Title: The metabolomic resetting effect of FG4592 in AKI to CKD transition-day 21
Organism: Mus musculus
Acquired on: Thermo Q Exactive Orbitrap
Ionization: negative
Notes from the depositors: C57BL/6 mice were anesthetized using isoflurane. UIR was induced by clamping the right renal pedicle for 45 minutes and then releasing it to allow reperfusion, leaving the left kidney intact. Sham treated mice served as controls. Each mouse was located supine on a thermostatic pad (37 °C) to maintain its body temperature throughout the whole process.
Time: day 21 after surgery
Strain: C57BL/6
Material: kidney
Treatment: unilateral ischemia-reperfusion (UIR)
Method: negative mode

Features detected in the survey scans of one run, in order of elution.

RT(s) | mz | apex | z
326 | 122.023 | 5.1e5 | -
326 | 208.934 | 2.4e5 | -
326 | 232.059 | 1.6e5 | -
326 | 263.997 | 1.3e5 | -
326 | 210.931 | 9.2e4 | -
326 | 278.052 | 8.7e4 | -
326 | 131.070 | 8.2e4 | -
326 | 431.076 | 5.7e4 | -
326 | 338.037 | 5.5e4 | -
326 | 100.932 | 4.3e4 | -
326 | 278.034 | 4.3e4 | -
326 | 343.995 | 4.1e4 | -
326 | 312.003 | 4.0e4 | -
326 | 188.056 | 3.7e4 | -
326 | 260.024 | 2.8e4 | -
326 | 179.034 | 2.7e4 | -
327 | 232.028 | 5.4e5 | 1
327 | 115.919 | 5.3e5 | -
327 | 134.046 | 5.0e5 | -
327 | 337.070 | 4.0e5 | 1
327 | 151.025 | 3.5e5 | -
327 | 274.094 | 2.2e5 | -
327 | 195.905 | 2.0e5 | 1
327 | 144.065 | 2.0e5 | -
327 | 195.050 | 1.8e5 | -
327 | 364.089 | 1.7e5 | -
327 | 294.030 | 1.5e5 | -
327 | 308.099 | 1.4e5 | -
327 | 246.994 | 1.3e5 | -
327 | 115.039 | 1.2e5 | -
327 | 215.032 | 1.2e5 | -
327 | 220.007 | 1.0e5 | -
327 | 269.014 | 7.2e4 | -
327 | 132.922 | 6.5e4 | -
327 | 210.076 | 5.8e4 | -
327 | 196.902 | 5.4e4 | -
327 | 217.029 | 5.1e4 | -
327 | 413.103 | 3.8e4 | -
327 | 466.172 | 3.7e4 | -
327 | 377.086 | 3.5e4 | -
327 | 286.912 | 3.3e4 | -
327 | 282.971 | 3.3e4 | -
327 | 206.996 | 3.3e4 | -
327 | 397.126 | 3.3e4 | -
327 | 189.076 | 3.2e4 | -
327 | 344.135 | 3.2e4 | -
327 | 243.124 | 3.1e4 | -
328 | 201.112 | 1.5e5 | -
328 | 202.054 | 9.8e4 | -
328 | 174.022 | 8.5e4 | -
328 | 289.050 | 5.6e4 | -
328 | 191.019 | 5.3e4 | -
328 | 99.924 | 4.2e4 | -
328 | 593.117 | 3.9e4 | -
328 | 247.963 | 3.0e4 | -
328 | 178.948 | 2.6e4 | -
328 | 137.023 | 2.5e5 | -
328 | 349.151 | 5.3e4 | -
328 | 729.643 | 3.8e4 | -
328 | 234.080 | 3.5e4 | -
328 | 180.029 | 2.6e4 | -
329 | 346.064 | 6.1e4 | -
329 | 284.066 | 4.2e4 | -
329 | 382.994 | 3.4e4 | -
329 | 319.045 | 2.8e4 | -
330 | 401.005 | 3.0e4 | -
330 | 347.099 | 3.1e5 | 1
330 | 301.093 | 5.0e4 | -
330 | 365.092 | 3.0e4 | -
330 | 416.584 | 2.9e4 | -
330 | 167.070 | 2.8e4 | -
330 | 162.055 | 2.6e4 | -
331 | 185.962 | 6.5e4 | -
331 | 264.001 | 4.1e4 | -
331 | 358.151 | 3.6e4 | -
331 | 379.115 | 3.4e4 | -
331 | 300.182 | 9.8e4 | 1
331 | 176.057 | 5.3e4 | -
331 | 188.001 | 3.2e4 | -
332 | 116.070 | 4.1e5 | -
332 | 171.946 | 2.5e5 | -
332 | 725.136 | 3.0e4 | 2
332 | 143.914 | 2.8e5 | -
332 | 117.018 | 2.3e5 | -
332 | 281.108 | 7.0e4 | -
332 | 199.006 | 6.6e4 | -
332 | 258.008 | 2.6e4 | -
333 | 112.984 | 4.6e5 | -
333 | 118.049 | 2.3e5 | -
333 | 410.149 | 3.2e4 | -
333 | 577.619 | 3.0e4 | -
334 | 130.050 | 2.1e5 | -
334 | 436.173 | 1.1e5 | -
334 | 180.033 | 7.3e4 | -
334 | 150.041 | 2.6e4 | -
334 | 209.045 | 4.8e4 | -
334 | 289.050 | 8.1e4 | -
335 | 263.097 | 1.1e5 | 1
335 | 573.114 | 3.3e4 | 2
335 | 326.089 | 2.9e4 | -
335 | 572.116 | 2.6e4 | -
336 | 204.030 | 4.1e5 | 1
336 | 300.182 | 1.0e5 | 1
336 | 213.879 | 4.8e4 | -
336 | 436.588 | 3.0e4 | -
337 | 222.077 | 6.5e4 | -
337 | 292.120 | 6.2e4 | -
337 | 172.946 | 3.3e4 | -
337 | 332.077 | 2.9e4 | -
337 | 359.096 | 2.6e4 | -
337 | 968.386 | 2.6e4 | -
337 | 233.012 | 1.3e5 | -
337 | 233.103 | 3.3e4 | -
338 | 116.070 | 3.9e5 | -
338 | 244.028 | 2.3e5 | -
338 | 272.884 | 1.1e5 | -
338 | 327.095 | 3.3e4 | -
338 | 967.885 | 2.8e4 | -
338 | 157.930 | 2.7e4 | -
338 | 210.026 | 9.2e4 | -
338 | 168.835 | 3.2e4 | -
338 | 172.829 | 3.0e4 | -
339 | 273.891 | 1.1e5 | -
339 | 437.176 | 2.6e4 | -
339 | 295.130 | 2.8e4 | -
339 | 144.065 | 1.9e5 | -
339 | 170.832 | 5.0e4 | -
340 | 177.902 | 5.1e4 | -
340 | 281.089 | 3.4e4 | -
340 | 297.104 | 2.7e4 | -
340 | 273.884 | 3.0e4 | -
341 | 117.018 | 2.1e5 | -
341 | 241.976 | 2.6e4 | -
342 | 112.984 | 4.8e5 | -
342 | 143.914 | 3.0e5 | -
342 | 389.121 | 1.2e5 | 1
342 | 277.119 | 3.4e4 | -
343 | 296.100 | 2.3e5 | -
343 | 204.981 | 1.0e5 | -
343 | 426.050 | 7.4e4 | -
343 | 400.198 | 6.8e4 | -
343 | 362.102 | 5.5e4 | -
343 | 236.093 | 4.2e5 | 1
343 | 214.108 | 6.9e4 | -
343 | 394.112 | 4.8e4 | -
343 | 653.258 | 4.4e4 | -
343 | 266.104 | 2.6e4 | -
343 | 293.055 | 2.6e4 | -
344 | 116.070 | 4.3e5 | -
344 | 130.050 | 2.1e5 | -
344 | 208.064 | 1.4e5 | -
344 | 190.050 | 9.7e4 | -
344 | 117.927 | 8.1e4 | -
344 | 325.045 | 4.8e4 | -
344 | 206.049 | 2.9e4 | -
344 | 178.037 | 2.8e4 | -
345 | 304.079 | 4.5e5 | 1
345 | 267.074 | 1.6e5 | 1
345 | 411.128 | 8.5e4 | -
345 | 341.009 | 4.7e4 | -
345 | 200.092 | 4.0e4 | -
345 | 114.933 | 3.5e4 | -
345 | 82.953 | 2.9e4 | -
345 | 359.019 | 2.7e4 | -
345 | 420.142 | 3.7e5 | 1
345 | 445.086 | 5.8e4 | -
345 | 176.057 | 5.7e4 | -
345 | 203.001 | 2.6e4 | -
346 | 175.984 | 1.9e5 | -
346 | 202.995 | 1.5e5 | -
346 | 248.096 | 4.4e4 | -
346 | 144.914 | 4.2e4 | -
347 | 179.047 | 9.5e4 | -
347 | 148.039 | 6.4e4 | -
347 | 131.993 | 4.8e4 | -
347 | 275.982 | 4.5e4 | -
347 | 166.017 | 4.2e4 | -
347 | 214.027 | 4.1e4 | -
347 | 232.028 | 3.8e4 | -
347 | 132.044 | 3.3e4 | -
347 | 285.918 | 2.8e4 | -
347 | 277.976 | 5.7e5 | 1
347 | 246.038 | 1.0e5 | -
347 | 357.110 | 1.0e5 | 1
347 | 352.016 | 9.6e4 | -
347 | 308.009 | 5.9e4 | -
347 | 783.852 | 4.4e4 | 2
347 | 236.009 | 4.4e4 | -
347 | 356.962 | 4.2e4 | -
347 | 379.092 | 3.4e4 | -
347 | 367.081 | 3.3e4 | -
347 | 245.096 | 2.8e4 | -
347 | 396.189 | 2.7e4 | -
348 | 445.148 | 1.7e5 | 1
348 | 377.109 | 5.7e4 | -
348 | 263.029 | 3.7e4 | -
348 | 273.092 | 2.6e4 | -
348 | 130.050 | 2.3e5 | -
348 | 138.055 | 2.3e5 | -
348 | 279.996 | 1.2e5 | -
348 | 218.996 | 1.1e5 | -
348 | 275.056 | 5.7e4 | -
348 | 180.058 | 4.6e4 | -
348 | 393.002 | 3.0e4 | -
349 | 116.927 | 5.8e5 | -
349 | 134.046 | 5.7e5 | -
349 | 302.066 | 4.8e5 | 1
349 | 329.085 | 1.7e5 | -
349 | 308.078 | 1.7e5 | 1
349 | 266.090 | 1.1e5 | -
349 | 349.012 | 5.4e4 | -
349 | 366.015 | 3.7e4 | -
349 | 401.157 | 3.6e4 | -
349 | 112.984 | 5.3e5 | -
349 | 284.089 | 7.0e4 | -
349 | 424.084 | 3.4e4 | -
350 | 396.127 | 1.5e5 | 1
350 | 592.045 | 5.4e4 | -
350 | 590.047 | 5.0e4 | -
350 | 188.092 | 3.2e4 | -
350 | 211.061 | 3.2e4 | -
350 | 372.094 | 2.9e4 | -
350 | 116.070 | 4.8e5 | -
350 | 186.113 | 3.2e5 | 1
350 | 138.055 | 2.9e5 | 1
350 | 296.114 | 1.9e5 | -
350 | 233.012 | 1.9e5 | -
350 | 222.026 | 1.6e5 | -
350 | 496.916 | 6.4e4 | -
351 | 182.009 | 8.5e4 | -
351 | 498.913 | 8.1e4 | -
353 | 260.151 | 4.4e5 | 1
353 | 405.873 | 2.3e5 | -
353 | 287.977 | 1.4e5 | -
353 | 148.042 | 1.4e5 | -
353 | 146.922 | 7.4e4 | -
353 | 586.105 | 6.3e4 | -
353 | 584.108 | 5.4e4 | -
353 | 427.871 | 3.7e4 | -
353 | 361.927 | 2.8e4 | -
353 | 189.030 | 2.6e4 | -
353 | 358.927 | 1.7e5 | -
353 | 670.887 | 7.6e4 | -
353 | 249.007 | 7.1e4 | -
353 | 388.947 | 6.0e4 | -
353 | 452.908 | 4.6e4 | -
353 | 668.890 | 3.9e4 | -
353 | 420.881 | 3.8e4 | -
353 | 490.995 | 2.8e4 | -
353 | 202.071 | 2.7e4 | -
353 | 172.039 | 2.6e4 | -
354 | 117.018 | 2.3e5 | -
354 | 656.892 | 1.5e5 | 1
354 | 406.912 | 9.2e4 | -
354 | 92.672 | 4.8e4 | -
354 | 324.973 | 4.3e4 | -
354 | 250.072 | 2.6e4 | -
355 | 422.876 | 5.8e5 | 1
355 | 118.050 | 2.3e5 | -
355 | 360.924 | 2.3e5 | -
355 | 130.050 | 2.1e5 | -
355 | 426.869 | 2.0e5 | -
355 | 91.002 | 1.7e5 | -
355 | 324.927 | 1.5e5 | -
355 | 175.024 | 1.4e5 | -
355 | 324.931 | 1.4e5 | -
355 | 324.967 | 9.9e4 | -
355 | 390.937 | 9.4e4 | -
355 | 672.884 | 6.5e4 | -
355 | 451.860 | 4.7e4 | -
355 | 324.921 | 4.6e4 | -
355 | 81.237 | 4.4e4 | -
355 | 776.371 | 4.3e4 | -
355 | 221.093 | 3.8e4 | -
355 | 118.902 | 3.6e4 | -
355 | 112.936 | 3.4e4 | -
355 | 239.997 | 3.4e4 | -
355 | 187.108 | 2.6e4 | -
355 | 362.921 | 1.0e5 | -
355 | 410.905 | 5.9e4 | -
355 | 249.063 | 5.3e4 | -
355 | 394.931 | 4.0e4 | -
355 | 454.905 | 3.7e4 | -
355 | 674.881 | 3.7e4 | -
356 | 392.935 | 9.8e4 | -
356 | 151.050 | 9.7e4 | -
356 | 195.040 | 7.8e4 | -
356 | 775.619 | 3.9e4 | -
356 | 220.061 | 2.4e5 | 1
356 | 348.087 | 7.8e4 | -
356 | 406.874 | 5.3e4 | -
356 | 428.867 | 4.3e4 | -
356 | 488.998 | 2.8e4 | -
356 | 385.946 | 5.8e5 | 1
356 | 407.870 | 2.0e5 | 1
356 | 389.940 | 1.7e5 | -
356 | 408.908 | 1.2e5 | -
356 | 292.119 | 8.8e4 | -
356 | 192.913 | 8.2e4 | -
356 | 775.871 | 5.0e4 | -
356 | 527.973 | 4.0e4 | -
356 | 525.976 | 3.9e4 | -
356 | 110.939 | 3.8e4 | -
356 | 415.231 | 3.2e4 | -
356 | 364.918 | 2.8e4 | -
357 | 172.097 | 2.4e5 | 1
357 | 202.017 | 2.1e5 | -
357 | 495.120 | 1.6e5 | 1
357 | 241.119 | 9.9e4 | -
357 | 194.910 | 7.1e4 | -
357 | 449.863 | 6.0e4 | -
357 | 156.936 | 4.5e4 | -
357 | 409.925 | 2.7e4 | -
357 | 336.073 | 2.6e4 | -
357 | 496.916 | 8.2e4 | -
357 | 363.167 | 4.4e4 | -
357 | 513.990 | 4.0e4 | -
357 | 500.910 | 3.4e4 | -
358 | 335.135 | 3.6e4 | -
358 | 161.071 | 2.6e4 | -
358 | 545.130 | 3.4e4 | -
358 | 230.012 | 3.1e4 | -
358 | 258.135 | 2.7e4 | -
359 | 256.119 | 3.2e4 | -
359 | 338.038 | 2.8e4 | -
359 | 399.144 | 6.8e4 | -
359 | 287.961 | 2.8e4 | -
359 | 197.013 | 2.6e4 | -
359 | 144.044 | 5.2e5 | -
359 | 233.012 | 2.8e5 | 1
359 | 130.050 | 2.4e5 | -
359 | 610.609 | 2.0e5 | 2
360 | 164.034 | 1.1e5 | -
360 | 112.984 | 5.0e5 | -
360 | 252.088 | 1.2e5 | -
360 | 324.073 | 4.0e4 | -
360 | 229.155 | 2.6e4 | -
361 | 132.866 | 1.1e5 | -
361 | 136.862 | 3.5e4 | -
361 | 117.018 | 2.3e5 | -
361 | 134.864 | 6.8e4 | -
362 | 436.121 | 3.4e4 | -
362 | 201.113 | 4.7e5 | 1
362 | 222.077 | 5.7e4 | -
363 | 293.115 | 7.1e4 | 1
363 | 946.451 | 3.5e4 | 2
363 | 247.028 | 2.6e4 | -
363 | 271.076 | 1.2e5 | 1
363 | 216.124 | 2.8e4 | -
364 | 134.893 | 5.7e5 | -
364 | 261.008 | 8.0e4 | -
364 | 204.123 | 3.6e4 | -
364 | 214.108 | 5.9e4 | -
364 | 345.109 | 3.3e4 | -
364 | 153.021 | 3.0e4 | -
365 | 143.914 | 3.2e5 | -
365 | 806.134 | 4.9e4 | -
365 | 217.017 | 3.0e5 | 1
365 | 261.088 | 5.8e4 | -
365 | 218.049 | 4.5e4 | -
365 | 87.130 | 3.0e4 | -
367 | 208.061 | 4.4e5 | -
367 | 134.046 | 3.7e5 | -
367 | 117.018 | 2.4e5 | -
367 | 310.116 | 2.1e5 | 1
367 | 274.891 | 2.9e4 | -
367 | 116.070 | 4.7e5 | -
367 | 424.123 | 3.8e5 | 1
367 | 146.937 | 2.9e4 | -
367 | 189.989 | 2.9e5 | -
368 | 258.135 | 3.0e4 | -
368 | 190.981 | 1.9e5 | 1
368 | 356.099 | 5.3e4 | -
369 | 266.079 | 8.4e4 | -
369 | 359.125 | 8.2e4 | 1
369 | 109.028 | 5.2e4 | -
369 | 190.989 | 4.7e4 | -
369 | 781.840 | 2.7e4 | 2
369 | 149.993 | 4.4e5 | -
369 | 116.070 | 4.3e5 | -
369 | 184.097 | 9.2e4 | -
370 | 127.014 | 1.4e5 | -
370 | 307.071 | 3.2e4 | -
370 | 238.108 | 2.6e4 | -
370 | 164.071 | 5.3e5 | -
370 | 129.054 | 3.2e5 | -
370 | 117.018 | 2.4e5 | -
370 | 271.094 | 3.7e4 | -
370 | 168.835 | 5.2e4 | -
371 | 227.140 | 8.7e4 | -
371 | 213.879 | 5.9e4 | -
371 | 150.997 | 2.7e4 | -
371 | 170.081 | 5.7e5 | 1
371 | 134.046 | 4.0e5 | -
371 | 238.075 | 9.4e4 | -
371 | 190.928 | 3.5e4 | -
372 | 116.927 | 5.6e5 | -
372 | 273.891 | 1.1e5 | -
372 | 204.922 | 6.7e4 | -
372 | 285.056 | 4.3e4 | -
